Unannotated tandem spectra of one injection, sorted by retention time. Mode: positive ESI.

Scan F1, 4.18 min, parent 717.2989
111.044 ... 56
117.091 ... 53
136.079 ... 58
143.095 ... 51
180.105 ... 54
181.050 ... 55
210.122 ... 77
213.121 ... 71
225.138 ... 59
229.081 ... 65
241.087 ... 52
256.102 ... 63
257.080 ... 50
265.132 ... 61
282.069 ... 52
286.133 ... 51
367.141 ... 59
419.090 ... 52
419.141 ... 64
427.249 ... 60
428.142 ... 50
563.267 ... 71
580.267 ... 201
581.279 ... 161
582.281 ... 74
585.203 ... 53
610.208 ... 55
717.295 ... 1000

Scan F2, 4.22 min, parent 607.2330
168.104 ... 31
180.106 ... 31
315.050 ... 1000
316.053 ... 216
317.060 ... 31
317.152 ... 68
480.134 ... 54
484.248 ... 125
485.248 ... 53

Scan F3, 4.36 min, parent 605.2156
126.093 ... 38
289.153 ... 54
315.048 ... 119
406.091 ... 92
478.112 ... 39
479.124 ... 162
480.129 ... 1000
481.132 ... 270
482.130 ... 47
605.215 ... 37

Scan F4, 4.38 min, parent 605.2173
315.052 ... 172
406.091 ... 81
479.120 ... 43
480.129 ... 1000
481.131 ... 282
482.135 ... 72
605.216 ... 58

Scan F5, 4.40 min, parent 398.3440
98.097 ... 5
398.341 ... 1000

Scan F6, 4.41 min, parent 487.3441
107.088 ... 121
109.067 ... 70
119.083 ... 73
138.096 ... 76
145.105 ... 119
159.121 ... 98
161.098 ... 170
161.134 ... 143
165.054 ... 86
173.131 ... 111
185.128 ... 76
201.163 ... 114
207.061 ... 72
211.145 ... 92
217.157 ... 104
245.142 ... 74
253.201 ... 89
255.206 ... 87
271.207 ... 473
381.278 ... 217
397.316 ... 74
410.303 ... 366
412.323 ... 78
428.315 ... 1000
429.318 ... 236
430.328 ... 108
470.320 ... 123
487.343 ... 99

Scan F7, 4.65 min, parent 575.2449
100.044 ... 31
108.080 ... 46
126.093 ... 54
156.957 ... 37
166.091 ... 44
185.081 ... 41
207.104 ... 36
220.100 ... 45
241.103 ... 30
270.075 ... 83
271.149 ... 31
274.144 ... 43
274.199 ... 36
301.187 ... 31
312.088 ... 39
330.098 ... 767
331.101 ... 122
429.202 ... 50
432.145 ... 35
450.157 ... 1000
451.160 ... 378
452.170 ... 88
487.095 ... 40
572.244 ... 31
573.243 ... 36
573.303 ... 38

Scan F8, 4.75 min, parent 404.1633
121.099 ... 35
145.098 ... 41
170.092 ... 33
188.074 ... 42
199.019 ... 31
229.079 ... 36
231.089 ... 33
259.088 ... 1000
259.191 ... 32
260.059 ... 38
260.088 ... 282
261.094 ... 42
273.101 ... 35
274.918 ... 32
277.097 ... 826
278.103 ... 154
279.101 ... 39
282.167 ... 33
287.081 ... 99
305.091 ... 368
306.095 ... 67
325.125 ... 34
335.198 ... 37
358.155 ... 56
374.103 ... 30
401.348 ... 47
404.165 ... 135

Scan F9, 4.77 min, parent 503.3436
241.170 ... 38
255.186 ... 1000
256.193 ... 506
257.199 ... 130
378.254 ... 49
379.264 ... 56
380.268 ... 157
381.279 ... 91
382.283 ... 32
503.345 ... 93

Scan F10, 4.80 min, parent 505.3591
185.131 ... 30
217.159 ... 35
229.163 ... 35
241.168 ... 48
255.186 ... 822
256.141 ... 35
256.194 ... 1000
257.197 ... 298
379.266 ... 39
380.270 ... 153
381.276 ... 257
382.283 ... 88
503.340 ... 59
505.352 ... 171

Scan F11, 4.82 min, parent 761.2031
89.030 ... 60
126.089 ... 54
130.111 ... 54
155.071 ... 135
180.103 ... 61
221.128 ... 51
261.192 ... 51
274.125 ... 51
276.163 ... 51
283.120 ... 51
312.141 ... 50
362.245 ... 58
409.170 ... 95
441.299 ... 56
454.308 ... 57
457.138 ... 60
464.161 ... 52
483.090 ... 53
565.166 ... 66
565.346 ... 51
567.170 ... 51
624.172 ... 1000
625.173 ... 252
626.059 ... 62
626.168 ... 484
627.174 ... 155
628.166 ... 70
761.202 ... 174

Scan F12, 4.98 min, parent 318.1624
120.084 ... 66
121.088 ... 39
136.110 ... 50
138.089 ... 43
162.091 ... 35
164.091 ... 37
180.103 ... 1000
181.110 ... 79
188.040 ... 43
190.171 ... 37
191.101 ... 38
206.049 ... 241
207.051 ... 49
210.047 ... 59
210.233 ... 43
214.968 ... 45
223.043 ... 43
224.059 ... 358
225.069 ... 49
227.176 ... 39
240.057 ... 99
242.026 ... 36
242.070 ... 538
243.076 ... 77
244.084 ... 41
246.063 ... 40
257.109 ... 37
258.064 ... 40

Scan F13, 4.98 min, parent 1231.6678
155.072 ... 91
331.133 ... 31
349.143 ... 75
367.155 ... 117
456.216 ... 196
457.218 ... 54
510.231 ... 489
511.235 ... 140
512.231 ... 38
633.293 ... 37
635.312 ... 1000
636.245 ... 33
636.317 ... 389
637.322 ... 60
1231.661 ... 521

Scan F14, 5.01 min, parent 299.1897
95.087 ... 41
105.068 ... 63
107.090 ... 42
108.079 ... 275
109.078 ... 58
120.083 ... 51
121.088 ... 146
126.091 ... 58
131.082 ... 44
135.119 ... 41
136.109 ... 54
138.091 ... 83
139.079 ... 42
142.036 ... 40
144.075 ... 49
150.095 ... 93
168.102 ... 181
168.992 ... 40
169.106 ... 43
179.036 ... 42
180.100 ... 1000
181.102 ... 106
189.043 ... 45
192.993 ... 42
195.017 ... 41
230.137 ... 41
255.125 ... 54
259.085 ... 55

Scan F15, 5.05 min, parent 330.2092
112.075 ... 159
123.044 ... 241
131.051 ... 108
135.082 ... 63
143.088 ... 63
149.059 ... 113
157.034 ... 59
157.068 ... 161
158.062 ... 65
163.039 ... 82
163.075 ... 113
175.037 ... 115
181.099 ... 81
183.080 ... 74
185.059 ... 209
186.067 ... 82
186.224 ... 130
188.166 ... 211
189.050 ... 61
201.056 ... 89
201.096 ... 80
203.105 ... 60
208.171 ... 66
213.052 ... 67
220.172 ... 91
243.067 ... 132
328.322 ... 1000
330.210 ... 613

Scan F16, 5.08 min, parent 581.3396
147.119 ... 99
161.057 ... 79
165.090 ... 77
180.073 ... 67
180.103 ... 107
181.083 ... 63
243.091 ... 123
243.151 ... 59
245.092 ... 59
249.116 ... 60
257.161 ... 64
262.081 ... 65
288.124 ... 105
289.111 ... 108
289.136 ... 114
299.114 ... 94
307.112 ... 82
375.191 ... 89
433.206 ... 66
461.263 ... 64
500.366 ... 63
533.323 ... 66
539.273 ... 89
563.323 ... 176
578.279 ... 57
579.301 ... 66
579.353 ... 97
581.331 ... 1000

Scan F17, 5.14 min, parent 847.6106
85.083 ... 64
155.010 ... 70
155.071 ... 144
168.110 ... 66
181.052 ... 72
283.083 ... 67
288.137 ... 72
297.857 ... 68
308.194 ... 65
372.252 ... 69
391.182 ... 72
412.238 ... 95
413.262 ... 974
414.272 ... 231
415.276 ... 81
454.309 ... 100
455.317 ... 126
456.195 ... 103
457.327 ... 1000
458.329 ... 180
459.343 ... 99
460.154 ... 154
460.302 ... 71
560.713 ... 67
627.297 ... 65
628.725 ... 68
649.310 ... 64
844.511 ... 72

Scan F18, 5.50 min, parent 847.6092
156.082 ... 51
164.009 ... 61
165.088 ... 73
180.110 ... 94
181.042 ... 51
223.096 ... 51
270.186 ... 55
281.098 ... 60
285.133 ... 70
289.200 ... 51
293.198 ... 56
317.131 ... 53
318.146 ... 52
328.170 ... 55
333.126 ... 51
338.147 ... 57
412.322 ... 62
413.154 ... 56
413.269 ... 1000
414.271 ... 268
416.251 ... 52
431.285 ... 56
457.328 ... 398
458.328 ... 175
459.339 ... 174
471.154 ... 68
697.224 ... 56
782.455 ... 53

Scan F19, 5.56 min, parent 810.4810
98.029 ... 36
135.119 ... 44
149.129 ... 39
178.084 ... 119
189.163 ... 77
196.098 ... 365
201.163 ... 70
205.197 ... 193
215.140 ... 36
215.172 ... 42
217.193 ... 46
247.159 ... 61
261.184 ... 80
285.244 ... 102
354.045 ... 42
354.117 ... 1000
355.122 ... 164
356.121 ... 97
372.127 ... 275
373.139 ... 59
391.259 ... 36
413.267 ... 51
440.357 ... 47
552.527 ... 67
674.406 ... 36
807.438 ... 37
808.511 ... 68
810.474 ... 467

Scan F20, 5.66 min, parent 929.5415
437.193 ... 1000
438.197 ... 260
439.199 ... 71
513.353 ... 33
514.326 ... 34
515.338 ... 107
516.326 ... 31
517.347 ... 54

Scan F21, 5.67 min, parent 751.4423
119.082 ... 34
201.124 ... 30
213.115 ... 34
258.108 ... 44
258.134 ... 31
335.226 ... 34
337.232 ... 103
409.192 ... 33
421.194 ... 30
437.194 ... 1000
438.194 ... 292
439.201 ... 85
479.319 ... 32
601.917 ... 31
654.279 ... 35
717.482 ... 32

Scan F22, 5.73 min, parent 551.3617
136.112 ... 310
165.091 ... 59
180.101 ... 1000
181.106 ... 167
213.954 ... 42
259.175 ... 66
299.172 ... 30
300.182 ... 40
549.372 ... 38

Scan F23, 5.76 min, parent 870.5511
254.251 ... 84
285.242 ... 1000
286.244 ... 226
331.222 ... 39
365.208 ... 39
405.206 ... 69
408.250 ... 98
409.252 ... 78
426.260 ... 432
427.256 ... 78
437.185 ... 38
445.290 ... 61
446.295 ... 30
448.249 ... 86

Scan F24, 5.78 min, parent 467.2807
104.105 ... 120
117.055 ... 78
121.068 ... 41
123.086 ... 30
125.002 ... 56
137.059 ... 47
145.102 ... 31
149.131 ... 35
151.074 ... 98
155.009 ... 100
166.061 ... 30
167.070 ... 38
177.085 ... 59
184.074 ... 1000
185.075 ... 68
191.104 ... 33
197.018 ... 62
201.165 ... 39
211.213 ... 36
241.199 ... 43
280.262 ... 34
285.244 ... 47
297.126 ... 36
297.244 ... 34
411.175 ... 30
421.168 ... 39

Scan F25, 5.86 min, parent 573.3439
146.057 ... 185
147.060 ... 59
148.072 ... 171
180.099 ... 34
189.086 ... 37
202.083 ... 1000
203.087 ... 94
219.075 ... 32
269.162 ... 48
281.163 ... 124
282.165 ... 35
283.171 ... 40
293.275 ... 37
300.088 ... 35
313.154 ... 117
315.108 ... 33
315.168 ... 758
316.168 ... 120
323.175 ... 77
325.156 ... 60
327.169 ... 195
328.171 ... 48
355.128 ... 33
448.258 ... 31
529.340 ... 44
571.286 ... 44
571.335 ... 31
573.342 ... 164

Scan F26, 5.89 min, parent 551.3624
122.096 ... 35
124.076 ... 32
136.112 ... 510
137.113 ... 57
180.102 ... 1000
181.105 ... 112
259.180 ... 238
260.184 ... 56
300.181 ... 31
301.189 ... 81
426.275 ... 107
427.275 ... 32

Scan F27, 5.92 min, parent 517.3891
125.003 ... 22
157.101 ... 13
184.073 ... 195
186.078 ... 15
190.097 ... 14
213.161 ... 13
218.064 ... 13
237.179 ... 15
250.921 ... 14
252.272 ... 24
261.225 ... 13
264.266 ... 43
266.279 ... 15
307.064 ... 13
311.254 ... 18
325.152 ... 13
428.239 ... 13
433.266 ... 13
487.328 ... 13
487.379 ... 230
488.373 ... 63
498.387 ... 25
499.337 ... 14
501.300 ... 14
514.339 ... 18
515.310 ... 19
515.366 ... 104
517.385 ... 1000

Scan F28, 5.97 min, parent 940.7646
129.101 ... 108
181.096 ... 42
187.108 ... 1000
188.110 ... 96
209.093 ... 115
242.187 ... 44
298.139 ... 78
316.150 ... 70
428.247 ... 35
499.288 ... 59
720.359 ... 34

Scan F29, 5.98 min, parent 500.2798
84.082 ... 400
91.055 ... 546
134.098 ... 373
145.101 ... 414
158.089 ... 409
159.118 ... 468
181.087 ... 400
183.117 ... 482
185.078 ... 514
187.157 ... 559
193.078 ... 441
213.164 ... 532
261.139 ... 377
300.082 ... 423
317.170 ... 418
328.264 ... 936
336.192 ... 400
337.275 ... 1000
338.262 ... 782
339.217 ... 477
346.240 ... 382
359.265 ... 546
360.260 ... 387
389.317 ... 441
412.999 ... 477
483.342 ... 436
497.316 ... 464
498.342 ... 509

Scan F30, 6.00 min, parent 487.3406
119.082 ... 67
123.118 ... 66
126.060 ... 93
149.096 ... 60
151.075 ... 60
155.015 ... 96
161.137 ... 71
173.131 ... 70
175.109 ... 61
175.150 ... 86
179.954 ... 64
189.056 ... 65
189.163 ... 63
190.141 ... 64
193.126 ... 65
195.118 ... 78
209.081 ... 65
213.171 ... 107
231.179 ... 60
300.260 ... 68
305.113 ... 63
337.279 ... 170
353.255 ... 70
430.267 ... 63
442.347 ... 68
485.285 ... 150
485.328 ... 110
487.338 ... 1000

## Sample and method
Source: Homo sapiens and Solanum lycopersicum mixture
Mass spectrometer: maXis
This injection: material: mixture of human serum (NIST SRM 1950), human fecal extracts and tomato seedling extract; serum percent: 25; extract: 70/30 methanol/water, SPE Oasis HLB
Study: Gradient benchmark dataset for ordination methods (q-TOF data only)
